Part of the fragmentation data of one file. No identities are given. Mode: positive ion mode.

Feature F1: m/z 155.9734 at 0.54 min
m/z (Th)|RelativeIntensity
110.071|100

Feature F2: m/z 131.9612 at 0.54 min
m/z (Th)|RelativeIntensity
86.097|100
90.055|11

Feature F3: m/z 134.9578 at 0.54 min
m/z (Th)|RelativeIntensity
98.975|100
116.986|63

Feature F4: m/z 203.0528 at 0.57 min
m/z (Th)|RelativeIntensity
87.017|1
102.974|1
122.966|1
142.981|1
161.029|1
203.053|100

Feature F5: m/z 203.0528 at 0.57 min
m/z (Th)|RelativeIntensity
87.017|1
102.974|1
122.966|1
142.981|1
161.029|1
203.053|100

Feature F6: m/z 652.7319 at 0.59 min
m/z (Th)|RelativeIntensity
79.983|22
91.975|29
199.862|18
299.120|20
604.326|29
652.732|100

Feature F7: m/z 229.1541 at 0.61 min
m/z (Th)|RelativeIntensity
142.086|3
229.154|100

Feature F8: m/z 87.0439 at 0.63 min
m/z (Th)|RelativeIntensity
86.909|1
87.019|1
87.044|100
87.092|1

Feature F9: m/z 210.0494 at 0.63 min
m/z (Th)|RelativeIntensity
94.065|6
95.068|7
116.986|1
121.047|1
131.961|1
132.958|1
136.076|1
137.079|4
146.060|1
147.063|5
149.972|3
150.055|1
151.058|3
164.090|1
175.058|5
191.971|4
191.982|2
193.069|16
210.050|100

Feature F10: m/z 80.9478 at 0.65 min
m/z (Th)|RelativeIntensity
79.054|100
80.948|69

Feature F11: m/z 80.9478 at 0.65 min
m/z (Th)|RelativeIntensity
79.054|100
80.948|69

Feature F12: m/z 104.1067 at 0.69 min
m/z (Th)|RelativeIntensity
86.060|1
104.107|100

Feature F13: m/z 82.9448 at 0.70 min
m/z (Th)|RelativeIntensity
81.017|3
82.945|100

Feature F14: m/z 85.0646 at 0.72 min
m/z (Th)|RelativeIntensity
84.911|5
85.028|100
85.065|37
85.076|14

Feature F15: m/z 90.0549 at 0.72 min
m/z (Th)|RelativeIntensity
86.481|16
90.055|100

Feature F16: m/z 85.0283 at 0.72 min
m/z (Th)|RelativeIntensity
84.911|4
85.028|100
85.065|36
85.076|12

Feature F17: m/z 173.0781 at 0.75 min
m/z (Th)|RelativeIntensity
110.913|1
130.030|1
139.056|1
145.097|2
154.964|9
171.001|1
173.078|100

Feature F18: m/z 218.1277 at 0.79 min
m/z (Th)|RelativeIntensity
155.111|4
156.087|24
171.119|5
200.104|100

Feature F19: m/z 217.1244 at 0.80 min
m/z (Th)|RelativeIntensity
155.111|3
156.087|24
171.119|4
199.101|11
200.104|100

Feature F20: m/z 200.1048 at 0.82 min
m/z (Th)|RelativeIntensity
127.089|10
155.111|17
156.087|100
182.094|5
200.105|80

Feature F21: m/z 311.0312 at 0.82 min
m/z (Th)|RelativeIntensity
165.054|5
178.990|100
182.081|8
311.032|89

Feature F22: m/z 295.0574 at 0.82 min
m/z (Th)|RelativeIntensity
163.016|100
295.057|8

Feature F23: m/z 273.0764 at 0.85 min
m/z (Th)|RelativeIntensity
141.034|100

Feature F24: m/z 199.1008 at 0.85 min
m/z (Th)|RelativeIntensity
127.089|9
154.108|4
155.084|21
155.111|17
156.087|100
182.094|5
199.101|20

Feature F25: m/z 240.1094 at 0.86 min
m/z (Th)|RelativeIntensity
77.964|2
99.009|14
112.091|3
127.970|2
185.972|3
193.088|14
195.845|3
215.052|3
222.086|19
232.919|3
240.110|100

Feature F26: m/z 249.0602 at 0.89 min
m/z (Th)|RelativeIntensity
116.070|10
117.987|1
130.115|1
134.044|1
217.039|1
249.061|100

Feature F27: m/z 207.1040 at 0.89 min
m/z (Th)|RelativeIntensity
146.060|6
147.063|7
148.067|11
150.969|6
189.074|5
190.077|100
192.980|5

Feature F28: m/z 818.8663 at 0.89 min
m/z (Th)|RelativeIntensity
146.060|11
188.071|100
205.097|21

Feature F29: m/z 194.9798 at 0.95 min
m/z (Th)|RelativeIntensity
98.975|100
116.986|96
134.997|57
140.002|4
152.969|7
153.007|7
158.013|4

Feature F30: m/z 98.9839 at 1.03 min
m/z (Th)|RelativeIntensity
79.054|2
81.034|1
81.070|8
98.984|100

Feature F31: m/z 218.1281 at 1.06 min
m/z (Th)|RelativeIntensity
126.100|3
127.089|47
140.092|4
142.108|11
154.103|6
155.111|26
156.087|100
171.119|12
182.094|8
200.105|12

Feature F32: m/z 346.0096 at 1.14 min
m/z (Th)|RelativeIntensity
112.100|93
114.935|8
157.006|7
158.014|7
162.009|6
171.993|5
172.029|44
174.009|18
186.009|3
186.045|24
200.972|3
212.025|11
214.040|6
217.027|16
229.999|20
230.035|13
243.007|18
258.030|57
261.017|18
276.041|8
302.020|100
346.010|14

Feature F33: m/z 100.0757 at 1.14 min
m/z (Th)|RelativeIntensity
82.065|3
100.076|100

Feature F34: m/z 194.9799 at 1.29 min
m/z (Th)|RelativeIntensity
98.975|100
116.986|88
134.997|55
140.002|4
152.969|9
153.007|7
158.013|4

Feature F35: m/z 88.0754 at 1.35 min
m/z (Th)|RelativeIntensity
88.039|8
88.047|1
88.076|100
88.112|21

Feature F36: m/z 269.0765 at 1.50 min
m/z (Th)|RelativeIntensity
104.992|100
162.055|8
186.995|12
251.066|4

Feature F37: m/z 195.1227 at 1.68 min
m/z (Th)|RelativeIntensity
98.975|100
116.986|79
134.997|37
140.002|3
152.969|7
153.007|4

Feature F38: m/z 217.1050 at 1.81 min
m/z (Th)|RelativeIntensity
189.087|1
217.105|100

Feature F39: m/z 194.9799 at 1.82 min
m/z (Th)|RelativeIntensity
98.975|100
116.986|79
134.997|35
152.969|6
153.007|4

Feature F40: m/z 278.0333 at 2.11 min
m/z (Th)|RelativeIntensity
104.992|39
105.022|17
210.044|40
228.054|19
231.232|16
245.985|16
254.034|100

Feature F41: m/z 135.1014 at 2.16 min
m/z (Th)|RelativeIntensity
98.975|100
116.986|72

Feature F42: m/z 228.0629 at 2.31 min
m/z (Th)|RelativeIntensity
112.091|44
140.125|40
152.969|51
154.965|100

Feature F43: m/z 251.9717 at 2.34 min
m/z (Th)|RelativeIntensity
132.958|12
150.969|18
173.961|6
191.972|100
209.983|33
214.988|5
227.972|3

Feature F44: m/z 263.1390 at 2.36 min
m/z (Th)|RelativeIntensity
93.927|3
98.985|3
104.992|4
166.086|3
192.782|3
206.121|4
217.134|3
257.016|3
263.139|100

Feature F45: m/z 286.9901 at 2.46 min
m/z (Th)|RelativeIntensity
77.013|50
171.993|100
172.787|43
183.032|52
254.979|84

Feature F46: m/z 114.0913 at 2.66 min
m/z (Th)|RelativeIntensity
86.060|1
114.091|100

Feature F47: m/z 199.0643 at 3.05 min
m/z (Th)|RelativeIntensity
121.029|100

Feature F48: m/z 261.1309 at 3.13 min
m/z (Th)|RelativeIntensity
261.131|100

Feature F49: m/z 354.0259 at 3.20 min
m/z (Th)|RelativeIntensity
180.064|49
241.015|10
250.987|6
251.995|8
270.005|18
292.997|5
294.004|9
312.016|100
330.026|11

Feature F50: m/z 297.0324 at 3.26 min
m/z (Th)|RelativeIntensity
91.919|4
98.975|59
116.986|78
134.997|62
153.011|17
171.022|9
176.999|18
195.010|77
210.029|60
212.035|4
213.020|29
228.039|42
237.030|18
255.022|10
255.041|62
273.051|100

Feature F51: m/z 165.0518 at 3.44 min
m/z (Th)|RelativeIntensity
90.948|9
98.975|5
100.971|8
104.963|53
118.982|6
119.019|28
122.974|48
132.958|53
133.034|53
137.029|11
146.974|19
150.969|100
151.045|27
155.974|6
165.052|7
